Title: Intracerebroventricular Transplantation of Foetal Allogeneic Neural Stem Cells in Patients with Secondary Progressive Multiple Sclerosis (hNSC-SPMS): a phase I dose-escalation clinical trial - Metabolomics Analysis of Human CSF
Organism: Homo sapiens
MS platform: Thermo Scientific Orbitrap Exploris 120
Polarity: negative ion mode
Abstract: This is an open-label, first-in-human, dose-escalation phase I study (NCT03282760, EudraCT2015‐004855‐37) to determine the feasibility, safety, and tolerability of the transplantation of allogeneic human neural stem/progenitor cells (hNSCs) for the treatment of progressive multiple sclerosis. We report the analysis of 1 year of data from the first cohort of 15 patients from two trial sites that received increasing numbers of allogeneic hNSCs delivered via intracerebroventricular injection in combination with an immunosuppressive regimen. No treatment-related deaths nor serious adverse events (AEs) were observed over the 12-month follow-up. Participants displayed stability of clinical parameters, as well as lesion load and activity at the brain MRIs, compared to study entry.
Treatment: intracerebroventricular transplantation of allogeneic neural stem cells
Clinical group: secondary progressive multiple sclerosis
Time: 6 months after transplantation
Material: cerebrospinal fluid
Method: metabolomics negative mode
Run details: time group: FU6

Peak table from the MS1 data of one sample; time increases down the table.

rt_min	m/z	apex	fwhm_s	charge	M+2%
1.92	329.2882	6.7e4	3	-	-
1.92	301.0057	8.5e5	1	-	-
1.92	301.0601	7.3e5	1	-	-
1.92	305.0315	6.8e5	1	-	-
1.92	278.0151	3.8e5	1	-	-
1.92	373.0452	2.5e5	2	-	-
1.92	375.0243	1.6e5	2	-	-
1.92	298.0468	1.0e5	3	-	-
1.92	118.9695	9.7e4	7	-	-
1.92	655.1592	7.4e4	4	-	-
1.93	314.0826	1.3e5	2	-	-
1.93	209.0044	1.1e5	7	-	-
1.93	104.9539	9.9e4	8	-	-
1.93	135.0425	8.5e4	76	-	-
1.93	150.0092	1.2e6	1	-	-
1.93	212.0460	5.0e5	1	-	-
1.93	353.0137	4.7e5	2	1	44
1.93	309.1380	3.9e5	1	-	-
1.93	156.9909	3.5e5	5	-	-
1.93	213.0432	3.4e5	1	-	-
1.93	169.0344	3.1e5	1	-	-
1.93	235.1192	3.0e5	1	-	-
1.93	74.9908	2.5e5	1	-	-
1.93	281.9796	1.9e5	1	-	-
1.93	74.9900	1.5e5	2	-	-
1.93	273.0751	1.3e5	6	-	-
1.93	232.7639	9.3e4	6	-	-
1.93	187.0976	7.7e4	5	-	-
1.93	150.9888	7.5e4	1	-	-
1.93	367.0138	6.8e4	2	-	-
1.94	297.0751	1.2e6	1	-	-
1.94	262.0978	1.0e6	1	-	-
1.94	601.3233	3.0e5	1	-	-
1.94	521.1372	2.8e5	18	-	-
1.94	253.0933	2.7e5	6	-	-
1.94	193.0870	2.0e5	2	-	-
1.94	169.0870	1.7e5	2	-	-
1.94	238.0980	1.6e5	9	-	-
1.94	309.1533	1.4e5	2	-	-
1.94	358.9934	1.2e5	3	-	-
1.94	322.1185	1.2e5	2	-	-
1.94	121.9440	1.2e5	3	-	-
1.94	111.0452	1.0e5	2	-	-
1.94	163.9415	8.8e4	8	-	-
1.94	237.0620	4.5e5	1	-	-
1.94	177.0408	2.3e5	1	-	-
1.94	167.8366	2.2e5	2	-	-
1.94	507.1216	1.6e5	9	-	-
1.94	445.0847	1.4e5	7	-	-
1.94	375.1660	1.3e5	2	-	-
1.94	335.0212	1.3e5	7	-	-
1.94	208.1092	1.2e5	8	-	-
1.94	403.3064	1.1e5	6	-	-
1.94	718.0275	8.1e4	2	-	-
1.94	165.8374	7.8e4	4	-	-
1.95	287.0444	1.5e6	1	-	-
1.95	291.0159	1.0e6	2	-	-
1.95	279.0126	9.3e5	1	-	-
1.95	300.0256	9.2e5	2	-	-
1.95	301.0057	7.9e5	1	-	-
1.95	181.0358	6.9e5	1	-	-
1.95	138.0197	4.0e5	1	-	-
1.95	227.0412	3.9e5	1	-	-
1.95	227.0219	3.3e5	2	-	-
1.95	288.0439	2.8e5	3	-	-
1.95	144.0455	2.5e5	2	-	-
1.95	269.0338	2.4e5	2	-	-
1.95	167.0201	1.8e5	2	-	-
1.95	280.0120	1.6e5	2	-	-
1.95	130.9312	1.5e5	2	-	-
1.95	302.0052	1.3e5	3	-	-
1.95	238.1017	1.2e5	8	-	-
1.95	303.0026	1.1e5	2	-	-
1.95	163.8404	9.6e4	6	-	-
1.95	228.9905	8.9e4	18	-	-
1.95	641.0908	8.1e4	10	-	-
1.95	147.0187	7.0e4	15	-	-
1.95	143.1078	9.2e5	1	-	-
1.95	168.0303	7.5e5	1	-	-
1.95	319.1039	2.9e5	1	-	-
1.95	306.0307	2.5e5	1	-	-
1.95	462.1156	2.2e5	18	-	-
1.95	295.0859	1.7e5	6	-	-
1.95	401.2180	8.1e4	2	-	-
1.95	254.8723	8.0e4	4	-	-
1.95	146.0347	7.1e4	10	-	-
1.96	149.9447	2.5e5	2	-	-
1.96	313.1145	2.0e5	10	-	-
1.96	271.1551	8.4e4	5	-	-
1.96	234.7615	7.1e4	5	-	-
1.96	128.0047	7.0e4	4	-	-
1.96	207.1058	8.6e5	3	-	-
1.96	222.1211	7.0e5	12	1	-
1.96	359.0655	4.4e5	8	-	-
1.96	283.1039	2.6e5	10	-	-
1.96	155.0017	1.8e5	21	-	-
1.96	215.0328	1.8e5	8	-	-
1.96	345.0498	1.5e5	9	-	-
1.96	323.1686	1.1e5	2	-	-
1.96	252.8741	1.0e5	6	-	-
